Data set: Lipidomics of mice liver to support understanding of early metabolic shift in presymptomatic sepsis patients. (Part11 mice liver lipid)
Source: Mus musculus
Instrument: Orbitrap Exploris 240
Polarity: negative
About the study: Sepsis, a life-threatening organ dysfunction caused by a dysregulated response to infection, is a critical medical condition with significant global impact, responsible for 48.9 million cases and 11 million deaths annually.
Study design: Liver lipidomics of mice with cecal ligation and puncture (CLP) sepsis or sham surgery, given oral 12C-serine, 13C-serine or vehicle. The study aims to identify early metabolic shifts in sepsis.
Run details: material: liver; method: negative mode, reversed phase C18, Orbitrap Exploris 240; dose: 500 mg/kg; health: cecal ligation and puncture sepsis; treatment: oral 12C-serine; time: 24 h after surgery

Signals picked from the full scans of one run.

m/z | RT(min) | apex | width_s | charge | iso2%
502.137 | 13.68 | 1.3e5 | 6 | - | -
1160.239 | 13.68 | 9.4e4 | 3 | - | -
271.921 | 13.68 | 8.8e4 | 3 | - | -
492.109 | 13.68 | 7.8e4 | 5 | - | -
504.135 | 13.68 | 7.8e4 | 8 | - | -
231.918 | 13.68 | 7.8e4 | 3 | - | -
263.889 | 13.68 | 7.7e4 | 15 | - | -
229.874 | 13.68 | 6.2e4 | 4 | - | -
626.253 | 13.68 | 6.1e4 | 9 | - | -
1159.237 | 13.68 | 6.1e4 | 3 | - | -
512.166 | 13.68 | 6.1e4 | 8 | - | -
225.897 | 13.68 | 6.0e4 | 9 | - | -
271.007 | 13.69 | 9.1e4 | 11 | - | -
780.590 | 13.69 | 6.5e4 | 3 | 1 | -
751.515 | 13.70 | 3.5e5 | 4 | 1 | -
682.531 | 13.70 | 1.3e5 | 4 | - | -
799.496 | 13.70 | 9.9e4 | 4 | 1 | -
673.500 | 13.70 | 9.4e4 | 3 | - | -
700.518 | 13.70 | 8.8e4 | 3 | 1 | -
1278.100 | 13.70 | 8.5e4 | 5 | 1 | 79
750.518 | 13.70 | 7.3e4 | 3 | - | -
1277.101 | 13.70 | 6.1e4 | 5 | - | -
755.489 | 13.71 | 3.0e5 | 5 | 1 | -
733.543 | 13.72 | 1.1e5 | 3 | - | -
294.885 | 13.72 | 7.4e4 | 39 | - | -
805.509 | 13.72 | 6.8e4 | 3 | - | -
801.533 | 13.72 | 6.6e4 | 3 | - | -
1065.223 | 13.73 | 1.2e5 | 3 | 1 | 73
804.373 | 13.73 | 7.1e4 | 3 | 1 | -
265.148 | 13.74 | 6.0e4 | 16 | - | -
709.543 | 13.75 | 3.2e5 | 5 | 1 | 11
780.372 | 13.75 | 1.2e5 | 4 | 1 | -
212.911 | 13.75 | 9.6e4 | 17 | - | -
790.401 | 13.75 | 8.5e4 | 3 | - | -
715.573 | 13.75 | 6.3e4 | 4 | - | -
941.205 | 13.76 | 3.5e5 | 4 | 1 | 100
781.505 | 13.76 | 2.6e5 | 4 | 1 | -
743.139 | 13.76 | 2.6e5 | 4 | 1 | 54
968.224 | 13.76 | 2.5e5 | 3 | 1 | 64
639.128 | 13.76 | 2.3e5 | 4 | 1 | 44
766.539 | 13.76 | 1.5e5 | 4 | - | -
777.531 | 13.76 | 1.5e5 | 5 | 1 | -
782.370 | 13.76 | 1.4e5 | 5 | 1 | 40
966.207 | 13.76 | 9.3e4 | 5 | - | -
964.210 | 13.76 | 8.6e4 | 4 | - | -
1029.159 | 13.76 | 8.2e4 | 4 | - | -
708.545 | 13.76 | 8.0e4 | 5 | - | -
1151.189 | 13.76 | 7.0e4 | 5 | - | -
792.398 | 13.76 | 7.0e4 | 3 | - | -
699.515 | 13.76 | 6.9e4 | 4 | - | -
825.512 | 13.76 | 6.7e4 | 4 | - | -
726.534 | 13.76 | 6.2e4 | 6 | 1 | -
1218.135 | 13.78 | 2.1e5 | 3 | 1 | 75
1217.136 | 13.78 | 1.5e5 | 4 | - | -
1155.189 | 13.78 | 8.4e4 | 5 | 1 | 60
949.162 | 13.79 | 6.2e4 | 7 | 1 | 76
772.586 | 13.80 | 2.8e5 | 5 | 1 | -
683.585 | 13.80 | 1.5e5 | 4 | - | -
734.548 | 13.80 | 1.4e5 | 4 | - | -
753.477 | 13.80 | 6.9e4 | 3 | - | -
778.568 | 13.81 | 2.5e5 | 4 | 1 | 17
752.550 | 13.81 | 1.1e5 | 4 | 1 | -
708.537 | 13.81 | 8.4e4 | 3 | - | -
743.448 | 13.81 | 7.6e4 | 4 | - | -
840.573 | 13.81 | 6.4e4 | 4 | - | -
651.551 | 13.82 | 2.7e5 | 3 | 1 | -
859.690 | 13.83 | 3.6e5 | 5 | 1 | 16
871.661 | 13.83 | 2.5e5 | 3 | 1 | -
1056.245 | 13.83 | 1.9e5 | 3 | 1 | 42
1170.238 | 13.83 | 1.5e5 | 3 | - | -
990.646 | 13.83 | 1.5e5 | 4 | 1 | -
1091.222 | 13.83 | 1.1e5 | 3 | 1 | -
1095.218 | 13.83 | 1.1e5 | 3 | - | -
1172.236 | 13.83 | 8.5e4 | 3 | - | -
735.556 | 13.83 | 8.1e4 | 7 | 1 | -
867.648 | 13.83 | 7.7e4 | 5 | - | -
927.677 | 13.83 | 7.1e4 | 5 | 1 | -
912.624 | 13.83 | 6.8e4 | 3 | - | -
965.195 | 13.84 | 3.6e5 | 3 | - | -
967.194 | 13.84 | 2.7e5 | 4 | 1 | -
527.447 | 13.84 | 1.8e5 | 5 | 1 | -
1093.221 | 13.84 | 1.3e5 | 3 | - | -
1235.145 | 13.84 | 1.3e5 | 3 | 1 | 108
876.145 | 13.84 | 8.9e4 | 9 | - | -
877.145 | 13.84 | 8.2e4 | 3 | - | -
1379.110 | 13.84 | 7.5e4 | 5 | 1 | -
798.602 | 13.84 | 7.3e4 | 5 | 1 | -
1088.127 | 13.84 | 7.2e4 | 7 | 1 | -
833.674 | 13.85 | 1.4e5 | 5 | 1 | -
841.634 | 13.85 | 9.7e4 | 3 | - | -
964.631 | 13.85 | 9.6e4 | 5 | 1 | -
782.370 | 13.85 | 8.6e4 | 3 | - | -
804.582 | 13.88 | 2.5e5 | 3 | 1 | -
205.840 | 13.88 | 1.3e5 | 4 | - | -
760.563 | 13.88 | 1.1e5 | 4 | 1 | -
207.837 | 13.88 | 9.6e4 | 8 | - | -
217.866 | 13.88 | 7.6e4 | 2 | - | -
215.868 | 13.88 | 7.1e4 | 7 | - | -
871.690 | 13.90 | 1.0e5 | 5 | 1 | -
822.600 | 13.90 | 7.4e4 | 3 | - | -
